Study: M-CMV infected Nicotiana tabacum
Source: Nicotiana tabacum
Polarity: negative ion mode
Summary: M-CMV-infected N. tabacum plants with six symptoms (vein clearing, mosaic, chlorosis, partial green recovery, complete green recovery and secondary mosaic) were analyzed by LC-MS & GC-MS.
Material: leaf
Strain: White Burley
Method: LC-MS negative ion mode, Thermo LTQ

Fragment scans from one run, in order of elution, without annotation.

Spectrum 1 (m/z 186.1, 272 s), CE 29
top (over 70%): 167.0. high (30 to 70%): 167.9	166.0	147.9	125.0. mid (10 to 30%): 186.2	147.0	141.0	124.0	91.9.

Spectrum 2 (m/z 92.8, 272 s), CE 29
top (over 70%): 92.8. low (up to 10%): 73.0.

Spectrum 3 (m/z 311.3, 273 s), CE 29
top (over 70%): 293.1	267.2. mid (10 to 30%): 294.1	268.2.

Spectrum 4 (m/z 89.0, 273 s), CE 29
top (over 70%): 88.8. low (up to 10%): 71.0.

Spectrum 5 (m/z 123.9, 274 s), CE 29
top (over 70%): 123.8. high (30 to 70%): 79.8	61.7. mid (10 to 30%): 79.1. low (up to 10%): 104.9	90.8	59.7.

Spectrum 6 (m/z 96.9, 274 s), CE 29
top (over 70%): 96.9. low (up to 10%): 52.7.

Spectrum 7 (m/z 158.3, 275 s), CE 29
top (over 70%): 158.1. low (up to 10%): 139.0	128.9	114.9	113.0.

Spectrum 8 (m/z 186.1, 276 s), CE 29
top (over 70%): 166.9. high (30 to 70%): 167.9	165.8	147.9	146.9	123.8. mid (10 to 30%): 140.8	124.9	122.8	91.9.

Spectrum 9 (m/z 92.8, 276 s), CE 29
top (over 70%): 92.8. low (up to 10%): 73.9.

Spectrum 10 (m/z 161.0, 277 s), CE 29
top (over 70%): 130.8	116.7. high (30 to 70%): 160.9	132.9	100.8	96.7. mid (10 to 30%): 143.0	112.9	88.7	72.8.

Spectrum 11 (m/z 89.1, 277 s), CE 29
top (over 70%): 88.8. mid (10 to 30%): 88.0.

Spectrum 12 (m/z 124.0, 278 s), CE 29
top (over 70%): 123.8. high (30 to 70%): 79.8	61.6. mid (10 to 30%): 104.8	96.7	90.8. low (up to 10%): 80.8	78.4	59.9.

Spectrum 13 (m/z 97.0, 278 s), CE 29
top (over 70%): 96.7. low (up to 10%): 52.8.

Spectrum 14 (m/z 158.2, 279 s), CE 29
top (over 70%): 158.0. low (up to 10%): 138.9	128.9	113.0.

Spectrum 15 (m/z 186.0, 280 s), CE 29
top (over 70%): 167.0. high (30 to 70%): 186.2	168.1	165.8	148.1	147.0. mid (10 to 30%): 140.9	124.9	123.9	91.9.

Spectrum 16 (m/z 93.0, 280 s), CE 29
top (over 70%): 92.9. low (up to 10%): 91.8.

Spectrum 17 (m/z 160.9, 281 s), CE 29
top (over 70%): 130.9	116.9. high (30 to 70%): 161.0	132.9	112.7	100.9	96.9	88.7. mid (10 to 30%): 142.8	72.7.

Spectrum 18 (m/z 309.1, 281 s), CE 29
top (over 70%): 291.3. mid (10 to 30%): 211.1.

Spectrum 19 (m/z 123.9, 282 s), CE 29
top (over 70%): 123.8. high (30 to 70%): 79.7	61.8. mid (10 to 30%): 104.9	90.6. low (up to 10%): 107.9	94.6	59.9	58.5.

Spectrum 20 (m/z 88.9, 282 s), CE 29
top (over 70%): 88.7. low (up to 10%): 85.9	74.9.

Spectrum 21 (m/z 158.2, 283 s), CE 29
top (over 70%): 158.0. low (up to 10%): 139.0	129.0	112.9.

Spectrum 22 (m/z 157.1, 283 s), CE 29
top (over 70%): 157.0. low (up to 10%): 139.0	112.9.

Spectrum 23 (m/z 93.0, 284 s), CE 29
top (over 70%): 92.8. low (up to 10%): 91.8.

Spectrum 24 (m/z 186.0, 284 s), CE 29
top (over 70%): 140.9. high (30 to 70%): 166.9. mid (10 to 30%): 186.2	168.0	165.9	147.9	146.9	125.0	124.0	91.9.

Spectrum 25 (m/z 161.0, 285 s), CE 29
top (over 70%): 130.9	116.7. high (30 to 70%): 161.0	132.9	100.8	96.8	88.9	72.8. mid (10 to 30%): 142.9	112.8.

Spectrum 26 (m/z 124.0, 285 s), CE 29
top (over 70%): 123.9. high (30 to 70%): 61.7. mid (10 to 30%): 105.0	90.7	79.9	79.2. low (up to 10%): 96.9	96.0	80.7	59.7.

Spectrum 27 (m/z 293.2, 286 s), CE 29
top (over 70%): 236.0. high (30 to 70%): 221.0.

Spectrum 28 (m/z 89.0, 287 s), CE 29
top (over 70%): 88.8. mid (10 to 30%): 87.9.

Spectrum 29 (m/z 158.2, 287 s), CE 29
top (over 70%): 158.0. low (up to 10%): 138.8	129.0	114.9	114.1	112.9.

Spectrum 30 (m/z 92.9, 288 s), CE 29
top (over 70%): 92.8. low (up to 10%): 73.0.

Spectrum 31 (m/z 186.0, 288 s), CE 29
top (over 70%): 166.9. high (30 to 70%): 167.9	165.8	147.9	146.8	141.0	124.0. mid (10 to 30%): 124.9	92.8	91.7.

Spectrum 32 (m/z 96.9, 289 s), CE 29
top (over 70%): 96.7. low (up to 10%): 52.7.

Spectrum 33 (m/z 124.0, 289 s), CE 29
top (over 70%): 123.8. high (30 to 70%): 79.7	61.7. mid (10 to 30%): 104.9	90.8. low (up to 10%): 106.1	103.8	80.7	78.9	59.8.

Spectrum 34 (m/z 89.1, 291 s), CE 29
top (over 70%): 88.9. low (up to 10%): 75.1	73.9	71.0.

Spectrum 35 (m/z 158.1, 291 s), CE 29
top (over 70%): 158.1. low (up to 10%): 139.1	128.8	112.9.

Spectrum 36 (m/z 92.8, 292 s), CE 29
top (over 70%): 92.8. low (up to 10%): 90.0	72.9.

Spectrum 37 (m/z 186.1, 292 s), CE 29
top (over 70%): 167.0. high (30 to 70%): 168.1	166.0	147.9	147.0	124.9	123.9. mid (10 to 30%): 141.0	92.9	91.9.

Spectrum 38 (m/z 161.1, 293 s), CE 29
top (over 70%): 130.9	116.8. high (30 to 70%): 132.8	112.8	100.9	96.9	88.7. mid (10 to 30%): 161.1	142.9	72.7.

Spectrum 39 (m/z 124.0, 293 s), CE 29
top (over 70%): 123.8. high (30 to 70%): 61.8. mid (10 to 30%): 90.7	79.6. low (up to 10%): 108.0	104.9	96.8	80.9	59.8	58.9.

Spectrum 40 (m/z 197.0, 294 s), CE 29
top (over 70%): 179.0. high (30 to 70%): 153.0.

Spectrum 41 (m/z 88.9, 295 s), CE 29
top (over 70%): 88.8. mid (10 to 30%): 87.9.

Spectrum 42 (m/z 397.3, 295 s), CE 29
top (over 70%): 178.8	160.9. high (30 to 70%): 142.9. mid (10 to 30%): 130.9	118.8. low (up to 10%): 283.2	158.9	149.0	124.9.

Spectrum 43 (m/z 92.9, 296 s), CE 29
top (over 70%): 92.8. mid (10 to 30%): 91.8.

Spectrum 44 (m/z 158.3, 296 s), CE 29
top (over 70%): 158.1. low (up to 10%): 138.9	129.0	114.8	114.1	112.9.

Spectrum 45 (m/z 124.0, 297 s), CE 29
top (over 70%): 123.8. high (30 to 70%): 61.7. mid (10 to 30%): 90.7	79.6. low (up to 10%): 104.7	96.9	59.9.

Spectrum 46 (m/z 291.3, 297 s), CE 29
top (over 70%): 160.9. mid (10 to 30%): 158.9	112.8	100.7. low (up to 10%): 142.8.

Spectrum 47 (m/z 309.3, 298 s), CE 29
top (over 70%): 291.2. high (30 to 70%): 171.0. mid (10 to 30%): 292.3	265.2	247.2. low (up to 10%): 273.1	201.0	192.9	155.0.

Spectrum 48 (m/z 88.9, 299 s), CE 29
top (over 70%): 88.8. low (up to 10%): 70.9	58.9.

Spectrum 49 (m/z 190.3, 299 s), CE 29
top (over 70%): 190.1.

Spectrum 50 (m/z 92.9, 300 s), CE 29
top (over 70%): 92.8. mid (10 to 30%): 91.9.

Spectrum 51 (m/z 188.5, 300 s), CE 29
top (over 70%): 188.3. low (up to 10%): 169.9	169.1	162.8	155.0	149.9	144.8	144.0	125.0	110.9.

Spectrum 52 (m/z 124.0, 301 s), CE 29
top (over 70%): 123.9. high (30 to 70%): 61.7. mid (10 to 30%): 90.8	79.7. low (up to 10%): 104.9	96.9	59.7.

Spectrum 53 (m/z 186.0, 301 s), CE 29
top (over 70%): 167.0. high (30 to 70%): 167.9	165.9	147.9	146.9. mid (10 to 30%): 141.0	124.9	123.9	91.9	90.9.

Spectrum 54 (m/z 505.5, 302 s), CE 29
top (over 70%): 343.2. mid (10 to 30%): 344.4. low (up to 10%): 475.3	342.6	313.3	160.8.

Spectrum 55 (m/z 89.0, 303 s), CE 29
top (over 70%): 88.7. mid (10 to 30%): 87.9.

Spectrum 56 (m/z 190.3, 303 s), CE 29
top (over 70%): 190.2. low (up to 10%): 176.0	173.0	171.0	163.1	146.9	144.8.

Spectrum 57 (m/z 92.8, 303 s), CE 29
top (over 70%): 92.8. low (up to 10%): 73.9	72.9	60.9.

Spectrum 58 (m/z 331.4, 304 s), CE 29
top (over 70%): 313.3. mid (10 to 30%): 331.2	314.3.

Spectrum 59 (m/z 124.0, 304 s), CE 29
top (over 70%): 123.9. mid (10 to 30%): 90.8	79.7	61.7. low (up to 10%): 104.7	96.9	59.7.

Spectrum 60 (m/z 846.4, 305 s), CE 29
top (over 70%): 784.7	725.5. high (30 to 70%): 699.7. mid (10 to 30%): 769.6	726.5. low (up to 10%): 698.9.

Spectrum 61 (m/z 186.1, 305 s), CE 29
top (over 70%): 166.8. high (30 to 70%): 168.0	165.7	147.9	146.8	124.9	123.8. mid (10 to 30%): 186.0	140.9	91.8.

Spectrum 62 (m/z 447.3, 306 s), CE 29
top (over 70%): 447.3. mid (10 to 30%): 417.1. low (up to 10%): 432.1	418.1	348.2	347.1	240.9	178.8	158.7	148.9.

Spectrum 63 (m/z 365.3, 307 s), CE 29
top (over 70%): 347.4. mid (10 to 30%): 348.4.

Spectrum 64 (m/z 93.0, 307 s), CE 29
top (over 70%): 92.7. mid (10 to 30%): 91.8.

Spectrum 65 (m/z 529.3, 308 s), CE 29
top (over 70%): 383.1. high (30 to 70%): 246.8	161.0. mid (10 to 30%): 178.9	163.0. low (up to 10%): 365.2	264.5	205.0.

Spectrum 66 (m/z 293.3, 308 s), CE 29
top (over 70%): 275.2. mid (10 to 30%): 171.0. low (up to 10%): 276.3	185.0.

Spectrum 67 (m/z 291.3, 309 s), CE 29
top (over 70%): 185.0. high (30 to 70%): 273.3	247.1. mid (10 to 30%): 274.2	272.6	197.1	185.9	171.1. low (up to 10%): 289.2	209.0.

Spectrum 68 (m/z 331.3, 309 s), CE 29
top (over 70%): 313.4. mid (10 to 30%): 331.3	314.4.

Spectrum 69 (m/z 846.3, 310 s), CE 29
top (over 70%): 784.7	725.6. high (30 to 70%): 699.5. mid (10 to 30%): 769.6	726.5	698.8. low (up to 10%): 784.1.

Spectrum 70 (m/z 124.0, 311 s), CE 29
top (over 70%): 123.9. high (30 to 70%): 79.6. mid (10 to 30%): 90.9	61.7. low (up to 10%): 105.0	96.8	80.7	59.8.

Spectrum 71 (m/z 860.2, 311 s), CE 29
top (over 70%): 784.6	725.6. mid (10 to 30%): 769.4	699.6	698.8. low (up to 10%): 815.6	726.6.

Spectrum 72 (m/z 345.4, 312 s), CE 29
top (over 70%): 313.3. mid (10 to 30%): 331.3	314.2. low (up to 10%): 332.2.

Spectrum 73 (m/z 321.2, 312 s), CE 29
top (over 70%): 303.3. mid (10 to 30%): 277.2. low (up to 10%): 263.3	165.1.

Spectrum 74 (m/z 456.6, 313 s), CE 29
top (over 70%): 438.4	437.4. high (30 to 70%): 426.4	425.2	413.1	381.7	285.3	223.1	159.1	153.2.

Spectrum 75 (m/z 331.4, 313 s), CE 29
top (over 70%): 313.2. mid (10 to 30%): 331.3	314.2.

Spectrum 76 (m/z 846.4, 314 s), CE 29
top (over 70%): 784.6	725.5. high (30 to 70%): 699.7. mid (10 to 30%): 769.5	726.6	698.9.

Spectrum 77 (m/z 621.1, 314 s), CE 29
top (over 70%): 537.1. mid (10 to 30%): 579.2	551.0. low (up to 10%): 561.2	519.2	477.2.

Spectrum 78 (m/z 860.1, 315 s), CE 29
top (over 70%): 784.7	725.6. high (30 to 70%): 698.8. mid (10 to 30%): 769.5	699.6. low (up to 10%): 726.4	712.9.

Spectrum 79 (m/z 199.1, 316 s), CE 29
top (over 70%): 199.1. low (up to 10%): 180.9.

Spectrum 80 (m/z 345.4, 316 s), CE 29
top (over 70%): 313.3. mid (10 to 30%): 331.2	314.3. low (up to 10%): 332.3.

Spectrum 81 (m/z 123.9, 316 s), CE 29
top (over 70%): 123.7. high (30 to 70%): 90.8. mid (10 to 30%): 79.5	61.6. low (up to 10%): 108.9	105.0	96.9	59.9.

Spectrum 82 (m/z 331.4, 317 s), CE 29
top (over 70%): 313.4. mid (10 to 30%): 331.4	314.4.

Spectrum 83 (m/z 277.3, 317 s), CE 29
top (over 70%): 233.2. mid (10 to 30%): 234.2.

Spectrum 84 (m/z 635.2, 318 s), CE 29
top (over 70%): 551.0. mid (10 to 30%): 593.1. low (up to 10%): 575.0	533.0.

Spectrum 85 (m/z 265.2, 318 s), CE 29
top (over 70%): 96.8.

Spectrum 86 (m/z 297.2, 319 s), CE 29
top (over 70%): 297.1	182.9. low (up to 10%): 279.2	233.2	212.1	198.0	183.9	169.9	157.1.

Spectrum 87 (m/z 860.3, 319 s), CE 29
top (over 70%): 784.6	725.5. mid (10 to 30%): 726.7	699.6	698.8. low (up to 10%): 769.6.

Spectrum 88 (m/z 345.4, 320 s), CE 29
top (over 70%): 313.3. mid (10 to 30%): 331.3	314.3. low (up to 10%): 332.3.

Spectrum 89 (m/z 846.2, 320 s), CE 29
top (over 70%): 784.6	725.6. high (30 to 70%): 699.6. mid (10 to 30%): 769.6	726.5	698.8.

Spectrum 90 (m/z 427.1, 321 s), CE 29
top (over 70%): 213.0.

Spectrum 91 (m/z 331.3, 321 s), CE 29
top (over 70%): 313.2. mid (10 to 30%): 331.3	314.3.

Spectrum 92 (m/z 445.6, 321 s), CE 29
top (over 70%): 313.2. high (30 to 70%): 415.4. mid (10 to 30%): 427.5	416.4	331.3	314.3	191.0. low (up to 10%): 428.5	332.3	295.3.

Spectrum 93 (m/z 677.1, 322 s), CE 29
top (over 70%): 593.1. low (up to 10%): 635.0	617.0	533.2	509.2	397.2.

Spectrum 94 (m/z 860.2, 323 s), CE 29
top (over 70%): 784.5. high (30 to 70%): 725.6. mid (10 to 30%): 769.7	726.6	699.6	698.6.

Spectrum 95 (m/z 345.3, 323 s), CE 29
top (over 70%): 313.2. mid (10 to 30%): 331.3	314.3. low (up to 10%): 332.3.

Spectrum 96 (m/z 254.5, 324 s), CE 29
top (over 70%): 254.2. high (30 to 70%): 234.2. low (up to 10%): 237.2	235.3	233.1.

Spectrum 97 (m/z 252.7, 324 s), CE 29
top (over 70%): 252.6	233.2. mid (10 to 30%): 234.8	232.3. low (up to 10%): 237.2	233.8.

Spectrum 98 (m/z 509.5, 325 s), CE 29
top (over 70%): 254.3	253.3.

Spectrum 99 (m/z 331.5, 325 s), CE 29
top (over 70%): 313.4. mid (10 to 30%): 331.3	314.3.

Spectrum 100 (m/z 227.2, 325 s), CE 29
top (over 70%): 227.1. low (up to 10%): 209.2	208.2	198.1.

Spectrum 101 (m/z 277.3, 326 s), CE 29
top (over 70%): 233.1. high (30 to 70%): 259.2. mid (10 to 30%): 275.3	260.2	234.1. low (up to 10%): 257.1	179.2.

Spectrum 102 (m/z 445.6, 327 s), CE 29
top (over 70%): 313.3. high (30 to 70%): 415.4. mid (10 to 30%): 427.4	416.4	331.2	314.4	191.0. low (up to 10%): 428.4	332.4	295.3.

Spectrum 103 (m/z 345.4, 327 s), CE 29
top (over 70%): 313.3. mid (10 to 30%): 331.3	314.2. low (up to 10%): 332.4.

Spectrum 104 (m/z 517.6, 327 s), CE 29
top (over 70%): 427.5. high (30 to 70%): 428.4	385.3. mid (10 to 30%): 386.5. low (up to 10%): 517.5	487.4.

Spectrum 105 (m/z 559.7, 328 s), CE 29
top (over 70%): 427.5. high (30 to 70%): 428.5.

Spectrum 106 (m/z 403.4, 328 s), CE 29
top (over 70%): 387.5	313.2. mid (10 to 30%): 388.4	331.3	314.3	148.9.

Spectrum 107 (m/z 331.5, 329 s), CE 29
top (over 70%): 313.4. mid (10 to 30%): 331.4	314.3.

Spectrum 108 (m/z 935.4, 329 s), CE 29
top (over 70%): 657.1. high (30 to 70%): 379.3. mid (10 to 30%): 675.4	397.2	277.3.

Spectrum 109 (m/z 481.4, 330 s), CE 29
top (over 70%): 409.5. mid (10 to 30%): 410.5.

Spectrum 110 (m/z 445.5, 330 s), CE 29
top (over 70%): 313.4. high (30 to 70%): 415.4. mid (10 to 30%): 427.5	416.5	331.3	314.3	190.9. low (up to 10%): 428.4	332.3	295.3.

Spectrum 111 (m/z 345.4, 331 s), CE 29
top (over 70%): 313.3. mid (10 to 30%): 331.4	314.3. low (up to 10%): 332.4.

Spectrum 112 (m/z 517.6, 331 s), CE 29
top (over 70%): 427.4. high (30 to 70%): 428.6	385.4. mid (10 to 30%): 386.4. low (up to 10%): 517.4	341.4.

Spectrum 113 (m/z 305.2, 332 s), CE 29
top (over 70%): 287.3.

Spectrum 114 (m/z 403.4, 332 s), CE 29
top (over 70%): 387.3	313.3. mid (10 to 30%): 388.3	331.3	314.3	148.8.

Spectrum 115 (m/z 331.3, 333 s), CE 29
top (over 70%): 313.3. mid (10 to 30%): 331.3	314.3.

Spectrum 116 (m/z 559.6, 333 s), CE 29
top (over 70%): 427.4. high (30 to 70%): 428.5.

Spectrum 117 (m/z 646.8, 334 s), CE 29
top (over 70%): 627.7	390.4. high (30 to 70%): 628.6	616.7	365.4. mid (10 to 30%): 629.7	617.8	614.7	391.4	364.4.

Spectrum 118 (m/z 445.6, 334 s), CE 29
top (over 70%): 313.4. high (30 to 70%): 415.4. mid (10 to 30%): 427.4	416.5	331.3	314.4	191.0. low (up to 10%): 428.4	295.4.
